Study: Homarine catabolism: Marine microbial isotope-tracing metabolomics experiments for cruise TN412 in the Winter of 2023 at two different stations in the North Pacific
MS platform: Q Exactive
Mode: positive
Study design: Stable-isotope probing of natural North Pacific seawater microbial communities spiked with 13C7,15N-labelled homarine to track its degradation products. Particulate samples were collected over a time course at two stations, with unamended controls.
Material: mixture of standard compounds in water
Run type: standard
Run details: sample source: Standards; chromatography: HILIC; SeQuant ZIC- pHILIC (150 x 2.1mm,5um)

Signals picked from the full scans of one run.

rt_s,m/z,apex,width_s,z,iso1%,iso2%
635,343.296,3.0e4,12,-,-,-
636,203.015,2.3e5,12,-,-,-
636,240.058,6.4e4,9,-,-,-
636,286.985,5.5e4,15,-,-,-
636,221.013,5.2e4,11,-,-,-
636,262.040,4.1e4,12,-,-,-
636,234.185,3.5e4,12,-,-,-
636,153.139,2.9e4,13,-,-,-
637,326.977,8.3e4,12,-,-,-
637,142.052,8.2e4,32,-,-,-
637,290.269,2.5e4,8,-,-,-
638,224.997,6.5e4,11,-,-,-
638,308.980,4.2e4,10,-,-,-
638,257.153,3.5e4,6,-,-,-
638,97.017,3.4e4,14,-,-,-
639,341.104,3.1e4,14,-,-,-
640,165.058,5.0e4,13,-,-,-
641,340.029,3.8e4,7,-,-,-
641,143.030,3.0e4,7,-,-,-
641,260.912,2.8e4,10,-,-,-
642,87.056,3.0e5,4,-,-,-
642,165.114,3.0e5,5,-,-,-
642,157.097,2.9e5,4,-,-,-
642,100.040,2.7e5,4,-,-,-
642,168.946,2.7e5,4,-,-,-
642,111.056,2.6e5,4,-,-,-
642,102.055,2.6e5,4,-,-,-
642,130.086,2.5e5,4,-,-,-
642,69.045,2.4e5,9,-,-,-
642,109.076,2.0e5,4,-,-,-
642,117.102,1.9e5,5,-,-,-
642,129.066,1.9e5,4,-,-,-
642,176.093,1.8e5,5,-,-,-
642,106.087,1.3e5,71,-,-,-
642,208.108,1.2e5,3,-,-,-
642,236.113,1.1e5,4,-,-,-
642,91.051,1.1e5,4,-,-,-
642,103.051,1.0e5,7,-,-,-
642,60.056,9.6e4,5,-,-,-
642,88.051,9.0e4,6,-,-,-
